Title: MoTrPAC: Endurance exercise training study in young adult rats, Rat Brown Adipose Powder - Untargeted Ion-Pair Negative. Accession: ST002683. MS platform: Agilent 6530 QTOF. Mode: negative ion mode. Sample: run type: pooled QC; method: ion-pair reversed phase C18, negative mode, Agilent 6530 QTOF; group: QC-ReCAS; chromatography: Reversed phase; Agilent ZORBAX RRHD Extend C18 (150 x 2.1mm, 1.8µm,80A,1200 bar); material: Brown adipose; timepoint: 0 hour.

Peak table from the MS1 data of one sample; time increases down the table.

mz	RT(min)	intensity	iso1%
130.992	11.19	3.8e3	-
459.194	11.19	3.8e3	-
178.977	11.19	2.3e3	-
84.991	11.19	1.8e3	-
451.211	11.19	1.8e3	-
99.926	11.21	3.2e3	-
379.296	11.21	1.9e3	-
241.011	11.23	3.9e3	-
63.993	11.24	4.7e3	-
126.988	11.24	4.4e3	-
125.984	11.24	2.5e3	-
162.983	11.24	1.9e3	-
115.921	11.26	7.6e3	-
116.928	11.28	5.4e3	-
62.988	11.28	3.0e3	-
133.924	11.28	2.0e3	-
131.945	11.29	6.2e3	-
226.995	11.29	5.0e3	-
1166.696	11.29	3.2e3	-
1071.175	11.31	3.7e3	43
1093.158	11.31	2.0e3	53
996.741	11.33	5.8e3	-
1081.719	11.33	4.5e3	15
990.724	11.33	1.8e3	-
826.787	11.34	6.5e3	-
911.764	11.34	6.3e3	9
395.881	11.34	2.9e3	-
207.011	11.34	2.0e3	-
602.209	11.36	5.4e3	40
586.216	11.36	2.6e3	28
868.064	11.36	2.6e3	23
310.904	11.36	2.6e3	-
565.837	11.36	2.5e3	-
565.131	11.36	2.3e3	-
618.203	11.36	1.9e3	41
766.107	11.38	6.9e3	28
1122.996	11.38	2.2e3	-
788.088	11.39	2.5e3	38
399.322	11.41	6.9e3	36
339.300	11.41	3.5e3	30
585.250	11.41	2.4e3	-
953.040	11.41	2.2e3	-
297.097	11.41	2.1e3	-
321.043	11.43	7.0e3	14
402.297	11.43	5.6e3	28
415.212	11.46	3.5e3	-
478.186	11.46	2.0e3	25
607.150	11.46	1.9e3	-
156.103	11.48	1.8e3	-
549.170	11.49	2.6e3	31
808.118	11.51	4.3e3	32
967.054	11.53	3.0e3	26
432.181	11.53	2.0e3	-
231.943	11.54	6.1e3	-
712.124	11.54	3.1e3	41
797.101	11.54	3.1e3	23
882.080	11.54	2.9e3	-
1052.035	11.54	2.3e3	26
1137.010	11.54	2.1e3	44
919.022	11.56	3.9e3	49
369.240	11.56	3.3e3	-
360.239	11.56	2.3e3	32
733.807	11.58	2.0e3	42
627.146	11.58	1.8e3	-
357.312	11.64	3.8e3	34
343.260	11.66	2.9e3	13
477.184	11.68	7.2e3	22
168.989	11.69	6.2e3	-
485.334	11.73	3.0e3	40
380.034	11.74	1.8e3	-
465.227	11.79	3.0e3	40
259.001	11.84	2.1e3	-
244.986	11.91	4.8e3	-
180.990	11.91	3.6e3	-
357.312	11.91	3.5e3	28
905.747	11.94	3.7e3	-
1160.679	11.94	1.9e3	-
143.991	11.96	3.1e3	-
390.000	11.96	1.9e3	-
509.191	11.98	2.7e3	-
386.958	11.98	2.4e3	-
547.990	11.98	2.0e3	-
1069.685	11.98	1.9e3	-
395.882	11.99	7.3e3	-
343.260	11.99	5.2e3	26
383.984	11.99	5.2e3	-
465.987	11.99	4.3e3	-
463.014	11.99	4.2e3	-
984.708	11.99	3.2e3	-
814.753	11.99	3.2e3	-
468.961	11.99	2.7e3	-
276.993	11.99	2.2e3	-
392.971	11.99	1.9e3	-
381.009	12.01	7.2e3	-
222.952	12.01	6.6e3	-
301.981	12.01	4.6e3	-
456.997	12.01	4.1e3	-
559.820	12.01	3.5e3	-
459.969	12.01	3.2e3	-
377.967	12.03	5.2e3	-
